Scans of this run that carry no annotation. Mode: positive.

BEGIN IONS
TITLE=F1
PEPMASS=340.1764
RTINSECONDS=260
133.0840 599
233.0710 684
337.6712 657
340.1761 999
END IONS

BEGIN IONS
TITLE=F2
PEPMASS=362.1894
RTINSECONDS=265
133.0873 478
359.6796 635
362.1853 999
END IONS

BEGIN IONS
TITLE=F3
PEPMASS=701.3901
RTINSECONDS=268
701.3898 999
END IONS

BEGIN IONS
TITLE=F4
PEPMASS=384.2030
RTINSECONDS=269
133.0861 104
177.1126 87
382.1995 115
384.2024 999
END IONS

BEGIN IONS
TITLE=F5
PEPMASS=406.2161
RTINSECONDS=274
177.1134 108
406.2177 999
END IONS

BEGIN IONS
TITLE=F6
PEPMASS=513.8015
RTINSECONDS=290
133.0843 999
144.0771 578
166.0919 799
END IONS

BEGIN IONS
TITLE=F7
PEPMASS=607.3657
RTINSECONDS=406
463.2533 26
607.3631 999
END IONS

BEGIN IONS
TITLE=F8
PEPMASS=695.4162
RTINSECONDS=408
695.4174 999
END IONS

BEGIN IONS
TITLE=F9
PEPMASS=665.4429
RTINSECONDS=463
355.1497 135
663.4069 46
665.4431 999
END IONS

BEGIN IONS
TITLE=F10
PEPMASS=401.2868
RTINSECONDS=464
129.0897 19
235.0986 19
281.2472 46
282.2781 107
283.2802 35
401.2860 999
END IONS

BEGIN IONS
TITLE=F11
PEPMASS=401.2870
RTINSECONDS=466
281.2464 688
282.2511 162
283.2542 31
401.2863 999
END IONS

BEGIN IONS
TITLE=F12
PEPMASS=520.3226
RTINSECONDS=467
133.0831 87
166.0843 56
184.0720 205
517.3165 52
520.3185 999
END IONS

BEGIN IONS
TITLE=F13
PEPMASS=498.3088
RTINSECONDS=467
133.0868 85
144.0800 114
177.1118 78
375.1945 48
495.8025 87
498.3078 999
END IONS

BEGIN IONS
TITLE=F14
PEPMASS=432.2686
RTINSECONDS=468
133.0841 94
225.1475 128
261.1816 95
269.1742 90
287.1880 109
349.1339 111
367.1460 89
369.1447 120
387.1421 146
423.1744 118
429.7642 244
432.2685 999
END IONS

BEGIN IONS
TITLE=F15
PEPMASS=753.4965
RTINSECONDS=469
753.4953 999
END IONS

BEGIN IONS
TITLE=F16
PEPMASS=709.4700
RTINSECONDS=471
709.4674 999
END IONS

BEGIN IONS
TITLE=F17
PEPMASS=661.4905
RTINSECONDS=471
133.0858 999
177.1106 980
221.1369 186
309.1830 189
353.2116 183
503.2919 335
643.4557 272
644.4715 145
659.4117 220
END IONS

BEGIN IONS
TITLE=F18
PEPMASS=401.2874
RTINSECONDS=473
296.2937 159
297.2967 42
298.2974 7
401.2879 999
END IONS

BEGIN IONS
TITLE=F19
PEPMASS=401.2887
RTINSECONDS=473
296.2944 213
297.2968 53
401.2880 999
END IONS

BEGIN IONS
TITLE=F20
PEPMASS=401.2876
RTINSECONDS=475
296.2931 368
297.2969 120
298.2994 17
401.2863 999
END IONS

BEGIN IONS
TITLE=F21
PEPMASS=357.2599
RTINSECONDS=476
296.2907 312
297.2913 48
355.2825 44
357.2591 999
END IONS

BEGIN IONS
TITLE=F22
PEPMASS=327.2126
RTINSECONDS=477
251.0423 40
281.2946 56
325.3194 999
327.2104 203
END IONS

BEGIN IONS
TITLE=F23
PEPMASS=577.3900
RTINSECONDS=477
129.0912 55
447.1625 96
575.2468 532
577.3903 999
END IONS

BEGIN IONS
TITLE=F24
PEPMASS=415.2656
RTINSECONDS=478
357.2583 132
413.2881 36
415.2650 999
END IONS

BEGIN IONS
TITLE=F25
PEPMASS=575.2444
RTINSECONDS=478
133.0883 25
169.0802 44
343.0750 26
447.1629 90
448.1657 37
489.1661 37
490.1685 45
575.2444 999
END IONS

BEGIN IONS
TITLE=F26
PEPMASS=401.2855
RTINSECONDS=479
142.9379 24
147.0484 19
281.2473 40
296.2931 343
297.2972 120
298.2969 18
399.1780 97
401.2855 999
END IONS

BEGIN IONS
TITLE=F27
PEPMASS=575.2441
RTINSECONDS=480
447.1593 170
448.1683 52
489.1689 92
490.1746 41
575.2424 999
END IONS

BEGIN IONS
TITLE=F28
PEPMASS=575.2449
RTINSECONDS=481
129.0905 64
169.0810 40
361.0885 32
447.1575 62
489.1683 70
490.1650 44
575.2437 999
END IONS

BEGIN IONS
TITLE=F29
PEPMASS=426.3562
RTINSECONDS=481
91.0516 40
95.0856 87
107.0877 40
109.1006 115
307.2612 999
308.2638 224
426.3575 147
END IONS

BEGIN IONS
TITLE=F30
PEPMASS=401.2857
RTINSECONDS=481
296.2930 415
297.2988 193
399.1759 237
401.2865 999
END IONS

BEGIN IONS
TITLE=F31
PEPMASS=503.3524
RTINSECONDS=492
133.0871 42
239.1466 50
407.3320 116
417.1479 43
460.1663 35
503.3538 999
END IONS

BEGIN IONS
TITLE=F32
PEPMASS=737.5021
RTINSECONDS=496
735.4972 52
737.4996 999
END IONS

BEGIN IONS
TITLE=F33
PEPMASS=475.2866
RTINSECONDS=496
117.9640 57
227.1996 222
228.2027 91
236.1460 50
473.3443 999
475.2872 245
END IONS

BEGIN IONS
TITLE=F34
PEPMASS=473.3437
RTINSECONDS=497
117.9594 43
195.9173 53
227.2010 199
228.2035 89
287.1617 43
471.3275 160
473.3439 999
END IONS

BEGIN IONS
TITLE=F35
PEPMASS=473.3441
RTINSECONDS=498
115.9639 44
227.1983 92
228.2038 40
471.3264 180
473.3439 999
END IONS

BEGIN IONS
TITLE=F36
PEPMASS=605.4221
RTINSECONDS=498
603.4081 73
605.4225 999
END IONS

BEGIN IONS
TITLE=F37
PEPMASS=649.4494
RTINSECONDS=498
647.4299 81
649.4499 999
END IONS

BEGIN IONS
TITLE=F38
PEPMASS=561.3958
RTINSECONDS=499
559.3867 74
561.3976 999
END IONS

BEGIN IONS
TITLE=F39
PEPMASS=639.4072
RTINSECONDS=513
639.4064 999
END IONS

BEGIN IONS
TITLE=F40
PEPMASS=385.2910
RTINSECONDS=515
283.2602 128
310.3048 88
383.1989 49
385.2909 999
END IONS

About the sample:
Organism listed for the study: Homo sapiens
Instrument: maXis
Preparation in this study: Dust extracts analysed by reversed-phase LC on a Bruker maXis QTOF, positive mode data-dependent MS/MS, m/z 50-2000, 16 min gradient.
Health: no asthma
Material: child mattress dust
Title: Mattress Dust
